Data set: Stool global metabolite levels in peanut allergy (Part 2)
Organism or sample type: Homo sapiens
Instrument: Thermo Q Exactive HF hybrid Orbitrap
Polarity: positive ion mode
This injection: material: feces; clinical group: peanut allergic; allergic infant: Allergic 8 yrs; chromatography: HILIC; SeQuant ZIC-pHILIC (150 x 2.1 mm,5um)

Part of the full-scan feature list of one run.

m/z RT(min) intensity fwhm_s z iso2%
227.0789 8.25 1.5e5 17 - -
170.9703 8.25 1.2e5 10 - -
155.0691 8.27 4.8e5 14 - -
139.0210 8.27 4.2e5 16 - -
226.0156 8.27 3.6e5 13 - -
303.1815 8.27 3.4e5 13 - -
205.0439 8.27 3.3e5 16 - -
158.0683 8.27 3.3e5 17 - -
144.0812 8.27 2.5e5 16 - -
303.1561 8.27 2.5e5 19 - -
409.1847 8.27 2.2e5 11 - -
315.1249 8.27 1.9e5 10 - -
243.1340 8.27 1.8e5 6 - -
268.1049 8.27 1.8e5 14 - -
381.1673 8.27 1.8e5 11 - -
213.0861 8.27 1.7e5 14 - -
134.0314 8.27 1.7e5 11 - -
296.1121 8.27 1.6e5 10 - -
227.1400 8.27 1.5e5 13 - -
202.1076 8.27 1.5e5 18 - -
130.0653 8.27 1.5e5 11 - -
100.0764 8.27 1.5e5 14 - -
121.7758 8.27 1.0e5 45 - -
138.0490 8.30 6.0e5 14 - -
146.0605 8.30 4.0e5 13 - -
229.1171 8.30 2.8e5 20 - -
201.0866 8.30 2.2e5 18 - -
218.1146 8.30 2.2e5 14 - -
168.0658 8.30 1.9e5 8 - -
88.0911 8.30 1.9e5 16 - -
176.0914 8.30 1.8e5 16 - -
174.1128 8.30 1.8e5 10 - -
196.0606 8.30 1.6e5 24 - -
162.0896 8.30 1.6e5 9 - -
285.1710 8.30 1.3e5 11 - -
184.0605 8.33 4.4e5 7 - -
159.0920 8.33 4.2e5 14 - -
114.0552 8.33 3.7e5 17 - -
218.1127 8.33 3.4e5 8 - -
205.1515 8.33 2.4e5 13 - -
159.0769 8.33 2.2e5 22 - -
105.0568 8.33 1.9e5 14 - -
206.0944 8.33 1.8e5 11 - -
302.1343 8.33 1.5e5 8 - -
88.0617 8.33 1.4e5 13 - -
319.1515 8.33 1.4e5 40 - -
88.0916 8.33 1.3e5 14 - -
241.1547 8.33 1.2e5 18 - -
337.1583 8.33 1.2e5 13 - -
107.8717 8.33 1.1e5 16 - -
133.0602 8.33 1.1e5 9 - -
96.2173 8.33 1.1e5 11 - -
204.1231 8.36 3.3e5 21 - -
295.1272 8.36 2.6e5 18 - -
150.0396 8.36 2.5e5 13 - -
283.0938 8.36 2.0e5 8 - -
132.0664 8.36 1.3e5 5 - -
246.1331 8.36 1.3e5 9 - -
129.0662 8.36 1.2e5 14 - -
120.0483 8.36 1.0e5 11 - -
382.1836 8.38 4.9e5 13 - -
175.1084 8.38 3.3e5 9 - -
372.1489 8.38 3.1e5 15 - -
183.0771 8.38 2.6e5 18 - -
213.0976 8.38 2.3e5 9 - -
195.1130 8.38 2.3e5 31 - -
184.0714 8.38 2.3e5 9 - -
201.0879 8.38 2.0e5 13 - -
118.0657 8.38 1.7e5 16 - -
84.0450 8.38 1.4e5 8 - -
157.0252 8.38 1.2e5 11 - -
272.1235 8.38 1.1e5 16 - -
377.1600 8.38 1.1e5 11 - -
208.0818 8.38 1.1e5 13 - -
184.0647 8.38 9.9e4 17 - -
189.0745 8.41 6.0e5 16 - -
170.0817 8.41 5.7e5 9 - -
382.1798 8.41 4.9e5 15 - -
135.1019 8.41 4.2e5 38 - -
144.1024 8.41 4.0e5 6 - -
111.0558 8.41 3.4e5 13 - -
137.0461 8.41 2.8e5 13 - -
295.1301 8.41 2.5e5 23 - -
146.9806 8.41 2.1e5 16 - -
294.1200 8.41 2.1e5 9 - -
74.0972 8.41 2.1e5 39 - -
187.0791 8.41 1.7e5 6 - -
157.0968 8.41 1.5e5 16 - -
231.0466 8.41 1.4e5 9 - -
130.0501 8.41 1.4e5 6 - -
196.0717 8.41 1.4e5 11 - -
296.1325 8.41 1.3e5 23 - -
196.0608 8.41 1.3e5 23 - -
187.0373 8.41 1.3e5 11 - -
283.0908 8.41 1.2e5 18 - -
85.0290 8.41 1.1e5 16 - -
243.1351 8.41 1.1e5 6 - -
198.2094 8.41 1.1e5 20 - -
169.0976 8.43 5.9e5 46 - -
226.0912 8.43 3.7e5 21 - -
